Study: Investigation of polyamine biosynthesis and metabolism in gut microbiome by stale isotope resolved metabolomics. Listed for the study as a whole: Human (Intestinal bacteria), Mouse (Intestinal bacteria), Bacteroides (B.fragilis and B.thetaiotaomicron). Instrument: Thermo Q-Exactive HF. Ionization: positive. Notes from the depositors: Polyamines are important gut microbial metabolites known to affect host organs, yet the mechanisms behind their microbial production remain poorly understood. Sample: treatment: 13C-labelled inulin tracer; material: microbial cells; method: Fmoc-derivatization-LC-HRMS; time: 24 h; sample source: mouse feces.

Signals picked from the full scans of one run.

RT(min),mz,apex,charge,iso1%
11.32,102.128,3.5e6,-,-
11.32,131.157,1.6e6,-,-
11.34,130.170,6.6e5,-,-
11.34,114.091,1.9e6,-,-
11.35,130.199,1.3e6,-,-
11.38,114.091,2.0e6,-,-
11.38,99.513,6.5e5,-,-
11.38,102.128,3.4e6,-,-
11.39,131.156,1.8e6,-,-
11.40,88.113,3.3e6,-,-
11.40,130.119,1.3e6,1,10
11.41,325.227,1.4e6,-,-
11.41,118.086,5.4e5,-,-
11.42,130.120,1.2e6,-,-
11.43,130.199,1.2e6,-,-
11.47,114.091,1.9e6,-,-
11.50,537.221,5.3e5,1,27
11.51,536.217,1.5e6,-,-
11.56,99.081,2.7e6,-,-
11.58,88.113,3.5e6,-,-
11.59,104.050,5.3e5,-,-
11.60,131.156,1.8e6,-,-
11.60,80.050,1.6e6,-,-
11.62,131.156,2.0e6,-,-
11.63,88.076,5.6e5,-,-
11.64,130.119,1.4e6,-,-
11.66,99.081,2.2e6,-,-
11.67,102.128,3.5e6,-,-
11.67,130.199,1.4e6,-,-
11.70,88.113,3.6e6,-,-
11.73,88.113,3.3e6,-,-
11.75,107.049,2.8e6,-,-
11.75,101.060,1.4e6,-,-
11.76,107.049,2.7e6,-,-
11.77,131.156,2.0e6,-,-
11.77,80.050,1.5e6,1,12
11.79,88.113,3.4e6,-,-
11.80,130.199,1.5e6,-,-
11.80,114.091,1.8e6,-,-
11.83,131.156,1.9e6,-,-
